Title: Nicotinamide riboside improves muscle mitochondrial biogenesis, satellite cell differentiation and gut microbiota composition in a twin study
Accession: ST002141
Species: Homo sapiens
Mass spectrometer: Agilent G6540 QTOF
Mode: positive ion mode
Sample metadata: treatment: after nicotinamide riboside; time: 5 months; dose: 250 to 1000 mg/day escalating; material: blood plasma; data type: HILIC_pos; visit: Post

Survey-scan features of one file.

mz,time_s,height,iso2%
147.113,387,9.7e3,-
692.020,387,8.2e3,-
1037.027,387,3.4e3,-
160.061,387,2.5e3,-
346.010,387,1.2e4,-
691.022,388,2.9e3,-
1060.012,388,2.4e3,-
715.009,389,3.7e3,-
170.093,389,7.1e4,1
124.087,389,5.4e3,-
148.061,392,1.6e4,-
176.103,393,1.3e5,1
159.076,393,3.2e4,-
198.085,393,4.7e3,-
522.112,393,4.3e3,-
113.071,393,2.4e3,-
521.105,393,2.2e3,-
203.150,395,2.1e4,-
217.082,404,1.9e4,-
175.144,412,3.2e3,-
189.160,417,8.4e3,-
156.077,419,2.2e5,1
110.071,419,1.1e4,-
161.129,419,5.4e3,-
178.059,419,5.1e3,-
189.135,421,4.6e3,-
170.093,424,4.0e4,-
175.119,429,1.7e5,1
197.101,429,2.8e3,-
349.231,429,2.2e3,-
147.113,438,9.4e4,-
130.086,438,1.3e4,-
115.087,441,4.1e3,-
133.097,441,3.1e4,-
116.071,441,8.9e3,-
355.011,453,2.2e3,-
151.035,456,5.3e3,-
110.009,456,2.5e3,-
349.018,461,6.9e3,36
241.032,475,3.2e3,-
293.099,477,1.5e4,-
263.089,477,2.4e3,-
263.087,478,2.2e3,-
125.986,488,7.7e3,-
167.013,489,8.1e3,-
255.944,489,5.6e3,-
214.918,489,4.4e3,-
392.288,614,2.6e3,-
383.399,620,3.2e3,-
194.118,622,5.3e3,-
436.342,631,2.7e3,-
192.139,633,3.4e3,-
391.284,637,7.0e3,-
195.123,641,6.4e3,-
663.454,642,7.8e3,10
708.509,642,2.5e3,21
537.535,642,2.5e3,-
565.566,642,2.3e3,-
